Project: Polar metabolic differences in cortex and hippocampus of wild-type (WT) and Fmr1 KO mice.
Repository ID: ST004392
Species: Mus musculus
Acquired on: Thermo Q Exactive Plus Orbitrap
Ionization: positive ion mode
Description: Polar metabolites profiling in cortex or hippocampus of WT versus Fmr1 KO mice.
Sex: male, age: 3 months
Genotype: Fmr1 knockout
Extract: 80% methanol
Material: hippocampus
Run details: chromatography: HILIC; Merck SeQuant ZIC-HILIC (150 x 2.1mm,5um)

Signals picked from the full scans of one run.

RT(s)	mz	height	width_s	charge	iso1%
601	131.118	1.2e5	142	-	-
603	709.647	5.4e5	36	1	44
603	735.944	4.8e5	14	-	-
603	303.047	1.7e5	13	-	-
603	827.754	1.6e5	46	-	-
603	858.600	1.6e5	27	-	-
603	772.540	1.4e5	14	-	-
603	148.097	1.0e5	19	-	-
603	78.897	7.8e4	34	-	-
604	214.091	5.4e5	137	-	-
604	621.819	3.4e5	33	-	-
604	176.037	2.1e5	19	-	-
604	736.228	2.0e5	9	-	-
604	746.383	1.6e5	26	-	-
604	484.116	1.3e5	21	-	-
604	198.097	1.3e5	17	-	-
604	308.072	7.2e4	32	-	-
606	828.255	5.1e5	47	-	-
606	828.589	2.8e5	43	-	-
606	212.091	1.7e5	87	-	-
606	308.084	1.3e5	26	-	-
606	671.950	1.3e5	27	-	-
606	191.066	1.2e5	16	-	-
606	89.060	8.8e4	120	-	-
607	828.088	5.4e5	42	3	79
607	359.085	5.3e5	16	-	-
607	244.066	2.1e5	17	-	-
607	735.753	2.1e5	21	-	-
607	562.154	1.9e5	19	-	-
607	672.080	1.8e5	34	-	-
607	654.060	1.2e5	20	-	-
607	124.087	1.0e5	123	-	-
607	78.881	1.0e5	33	-	-
607	118.065	9.9e4	129	-	-
607	86.035	9.2e4	19	-	-
607	120.081	7.4e4	17	-	-
609	702.720	1.8e5	7	-	-
609	589.044	9.7e4	16	-	-
610	215.154	5.2e5	6	-	-
610	710.507	4.6e5	43	-	-
610	827.921	4.2e5	24	2	102
610	422.036	3.2e5	21	-	-
610	772.893	1.7e5	17	-	-
610	618.322	1.2e5	16	-	-
610	280.162	9.9e4	135	-	-
610	301.017	8.5e4	14	-	-
610	172.116	8.4e4	77	-	-
610	329.084	8.3e4	24	-	-
611	584.089	2.3e5	17	-	-
611	621.945	2.1e5	22	-	-
611	988.643	2.0e5	22	-	-
611	843.474	1.6e5	23	-	-
611	993.503	1.5e5	37	-	-
611	274.014	1.5e5	21	-	-
611	736.800	1.3e5	9	-	-
611	314.149	1.0e5	17	-	-
611	799.189	9.3e4	9	-	-
613	291.130	4.3e5	17	-	-
613	104.113	2.6e5	10	-	-
613	104.118	1.9e5	13	-	-
613	89.079	1.7e5	167	-	-
613	933.775	1.2e5	23	-	-
613	141.139	1.1e5	84	-	-
613	475.203	9.0e4	14	-	-
614	408.161	3.3e5	27	-	-
614	265.111	2.1e5	36	-	-
614	452.151	1.1e5	13	-	-
614	122.071	1.1e5	51	-	-
614	153.060	1.0e5	19	-	-
614	135.030	9.5e4	16	-	-
614	284.961	9.0e4	81	-	-
616	104.119	2.5e5	10	-	-
616	702.584	2.1e5	58	-	-
616	814.146	1.4e5	9	-	-
616	618.197	1.2e5	10	-	-
616	324.217	9.9e4	12	-	-
617	702.539	3.6e5	7	-	-
617	205.118	2.5e5	17	-	-
617	672.210	1.6e5	19	-	-
617	710.793	1.5e5	13	-	-
617	744.082	1.4e5	27	-	-
617	205.086	9.2e4	73	-	-
619	909.045	2.3e5	10	-	-
619	702.400	1.7e5	16	-	-
620	735.897	3.9e5	19	-	-
620	772.741	2.8e5	27	-	-
620	735.848	2.7e5	34	-	-
620	736.279	1.6e5	14	-	-
620	668.155	1.6e5	22	-	-
620	346.126	1.0e5	19	-	-
621	386.047	4.3e5	19	-	-
621	772.691	2.7e5	24	-	-
621	727.122	2.2e5	14	-	-
621	702.492	2.1e5	27	-	-
621	672.123	1.9e5	14	-	-
623	618.073	1.3e5	12	-	-
623	442.042	1.2e5	20	-	-
623	305.116	1.0e5	17	-	-
623	136.039	9.7e4	23	-	-
624	427.095	2.7e5	22	-	-
624	241.082	2.2e5	26	-	-
624	813.465	1.2e5	17	-	-
624	225.016	1.2e5	10	-	-
624	100.076	1.0e5	73	-	-
624	111.044	7.5e4	64	-	-
624	142.026	6.9e4	19	-	-
626	158.045	3.7e5	27	-	-
626	263.087	3.0e5	26	-	-
626	278.106	2.2e5	25	-	-
626	127.039	2.0e5	16	-	-
626	243.144	2.0e5	26	-	-
626	702.719	1.8e5	14	-	-
626	772.891	1.7e5	9	-	-
626	245.077	9.7e4	23	-	-
626	284.052	7.5e4	10	-	-
626	278.063	7.4e4	13	-	-
627	328.083	4.9e5	29	-	-
627	269.077	2.8e5	23	-	-
627	772.590	2.7e5	16	-	-
627	243.074	2.4e5	23	-	-
627	736.087	2.3e5	20	-	-
627	702.811	1.1e5	13	-	-
627	279.093	8.5e4	71	-	-
627	85.048	6.4e4	9	-	-
629	672.037	1.6e5	20	-	-
629	109.029	7.7e4	17	-	-
629	207.005	7.1e4	10	-	-
629	145.097	7.1e4	14	-	-
630	187.000	2.1e5	26	-	-
630	200.201	1.5e5	148	-	-
630	96.045	8.4e4	57	-	-
630	117.102	7.7e4	67	-	-
630	378.186	7.6e4	13	-	-
632	171.138	9.2e4	125	-	-
633	283.019	3.5e5	31	-	-
633	702.675	3.0e5	16	-	-
633	735.991	2.1e5	33	-	-
633	772.842	1.9e5	19	-	-
633	140.995	1.6e5	20	-	-
633	208.982	8.5e4	15	-	-
633	286.958	8.4e4	76	-	-
633	111.056	6.2e4	32	-	-
633	159.100	6.0e4	45	-	-
634	735.801	2.5e5	17	-	-
634	262.139	1.3e5	20	-	-
634	988.349	1.3e5	19	-	-
634	689.047	9.6e4	12	-	-
634	178.035	7.5e4	28	-	-
634	305.001	6.7e4	13	-	-
634	316.284	5.6e4	13	-	-
636	107.049	1.3e5	145	-	-
637	148.080	2.0e5	7	-	-
637	132.102	1.9e5	171	-	-
637	284.197	1.6e5	119	-	-
637	291.082	1.2e5	15	-	-
637	336.140	1.2e5	16	-	-
637	262.040	9.8e4	28	-	-
637	105.074	7.8e4	15	-	-
637	137.046	7.7e4	31	-	-
637	128.107	6.7e4	48	-	-
637	193.134	5.3e4	10	-	-
639	290.146	1.0e5	12	-	-
639	142.948	9.2e4	41	-	-
639	840.501	8.6e4	10	-	-
639	125.071	6.2e4	13	-	-
640	667.082	1.0e5	25	-	-
642	147.113	4.2e5	16	-	-
642	120.089	7.4e4	54	-	-
642	172.169	7.4e4	53	-	-
642	339.014	6.7e4	20	-	-
642	94.066	5.8e4	10	-	-
643	185.111	4.4e5	7	-	-
643	129.102	1.8e5	31	-	-
643	134.118	1.6e5	26	-	-
643	377.001	9.1e4	16	-	-
643	103.956	7.9e4	26	-	-
643	373.322	6.7e4	50	-	-
643	129.139	6.6e4	19	-	-
643	116.062	4.9e4	9	-	-
645	301.152	6.5e4	15	-	-
646	355.019	5.8e5	20	1	10
646	120.102	6.3e4	35	-	-
646	569.081	6.0e4	10	-	-
648	277.200	6.6e4	22	-	-
649	635.142	5.0e5	19	-	-
649	146.165	2.8e5	29	-	-
649	112.112	8.4e4	73	-	-
649	310.096	5.6e4	16	-	-
651	214.099	7.7e4	38	-	-
652	238.038	2.4e5	18	-	-
652	484.117	1.1e5	19	-	-
652	669.079	8.9e4	20	-	-
652	250.051	7.0e4	12	-	-
652	428.275	6.4e4	29	-	-
652	147.065	5.8e4	9	-	-
653	736.087	1.8e5	22	-	-
653	636.145	1.3e5	19	-	-
653	651.114	8.6e4	15	-	-
653	76.076	8.4e4	31	-	-
655	324.217	8.4e4	54	-	-
